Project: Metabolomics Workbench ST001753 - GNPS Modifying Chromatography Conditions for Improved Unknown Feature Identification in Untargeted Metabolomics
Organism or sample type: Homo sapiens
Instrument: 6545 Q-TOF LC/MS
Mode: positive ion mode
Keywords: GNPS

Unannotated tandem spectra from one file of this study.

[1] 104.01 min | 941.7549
46.066:24 267.208:7 285.220:28 286.223:18 603.534:21 604.536:51 623.503:9 624.504:21 906.762:100 907.775:14

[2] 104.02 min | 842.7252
46.066:100 206.015:3 430.912:1 564.386:1 757.502:1

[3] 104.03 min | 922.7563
46.065:2 71.086:1 86.059:1 86.098:2 140.069:1 195.134:1 604.525:1 641.499:1 666.497:1 922.753:100

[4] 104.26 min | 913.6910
277.215:4 283.021:4 317.205:3 602.521:5 613.480:5 614.480:11 616.498:5 617.510:4 896.741:4 913.688:100

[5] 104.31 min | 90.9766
41.038:25 44.050:100 46.036:38 57.053:56 65.037:35 72.937:29 73.933:28

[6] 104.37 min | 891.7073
46.066:17 108.088:2 226.950:2 577.501:2 589.486:2 592.497:3 631.570:3 756.147:2 856.728:2 891.700:100

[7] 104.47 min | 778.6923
83.088:17 100.110:67 115.148:14 465.397:20 482.435:29 522.520:28 523.526:18 540.532:24 761.640:17 778.689:100

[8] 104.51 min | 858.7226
100.112:23 313.270:9 547.472:100 548.470:20 573.485:6 575.501:15 601.511:6 613.483:8 823.672:4 841.685:10

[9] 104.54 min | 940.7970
46.066:45 267.209:23 285.222:52 577.515:31 603.533:90 621.488:27 623.503:25 625.517:19 905.756:100 906.763:19

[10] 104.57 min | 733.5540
46.065:2 67.056:1 70.067:1 184.073:4 302.219:2 365.207:15 452.831:1 687.466:1 702.923:1 733.551:100

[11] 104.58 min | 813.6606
184.072:45 237.144:4 339.284:4 517.418:5 519.438:12 557.410:5 597.490:6 599.502:9 797.661:6 813.656:100

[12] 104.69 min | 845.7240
100.112:100 133.100:4 135.117:3 179.140:3 277.214:15 551.500:16 552.504:3 561.452:3 589.482:27 590.483:4

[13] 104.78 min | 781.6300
146.981:7 184.072:27 200.952:5 306.277:4 575.495:3 597.488:3 598.489:11 599.491:4 722.483:8 781.629:100

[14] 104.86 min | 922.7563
46.066:2 199.143:1 267.263:1 603.529:2 628.538:2 637.466:2 640.502:2 854.186:1 854.520:1 922.750:100

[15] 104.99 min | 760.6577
73.076:1 74.097:100 85.101:1 184.072:23 185.078:2 186.076:1 431.073:1 556.854:1

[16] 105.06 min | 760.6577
74.097:100 75.101:1 86.098:1 147.115:2 184.073:37

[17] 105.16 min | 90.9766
56.048:6 65.039:100 65.070:2 72.937:28 72.962:3 74.933:20

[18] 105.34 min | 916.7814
46.066:100 577.522:8 589.476:7 602.523:9 603.526:13 617.506:15 618.508:9 881.763:12 899.753:14 916.785:35

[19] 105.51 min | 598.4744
73.064:100 109.100:61 119.087:85 133.100:68 159.117:54 198.108:51 239.176:57 281.222:53 534.418:65 598.469:81

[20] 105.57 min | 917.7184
46.066:27 47.068:3 317.203:2 578.517:5 580.527:2 598.486:2 599.505:2 603.532:2 882.759:2 917.717:100

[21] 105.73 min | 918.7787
46.066:100 261.219:44 599.503:24 600.510:10 601.514:37 603.531:11 605.546:17 637.479:8 883.773:81 884.774:14

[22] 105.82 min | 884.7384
59.060:7 100.111:7 262.219:7 573.488:100 574.485:18 597.486:7 600.506:7 601.519:9 625.514:7 867.704:11

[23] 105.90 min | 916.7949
46.066:100 277.216:4 577.519:8 579.537:6 589.482:5 615.497:11 625.508:4 871.732:5 881.756:4 916.794:45

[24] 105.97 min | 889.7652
277.214:71 278.219:46 317.205:22 577.516:31 578.520:78 589.478:31 590.485:63 615.498:44 616.499:100 872.739:45

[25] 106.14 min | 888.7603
277.213:34 577.517:54 578.523:11 589.482:48 590.485:12 615.494:100 616.498:14 871.735:35 872.739:5 888.749:5

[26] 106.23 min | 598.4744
67.055:92 73.066:91 89.059:96 105.070:100 121.100:80 172.102:92 177.162:83 289.190:79 566.445:77 598.470:100

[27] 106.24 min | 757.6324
85.102:5 121.052:3 184.072:67 261.072:3 281.048:3 308.292:2 479.402:3 691.931:2 709.428:7 757.628:100

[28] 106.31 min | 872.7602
43.055:3 83.086:4 100.112:100 277.213:5 278.216:3 578.523:6 590.483:4 615.501:3 616.497:11 804.551:12

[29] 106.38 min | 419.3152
41.040:11 43.054:19 57.070:100 64.959:12 71.086:90 75.099:6 85.101:69 149.021:85 168.035:6 354.812:7

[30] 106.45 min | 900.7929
140.079:13 259.203:21 261.218:16 384.363:18 597.475:15 748.657:14 832.575:100 833.575:22 841.590:15 851.716:21
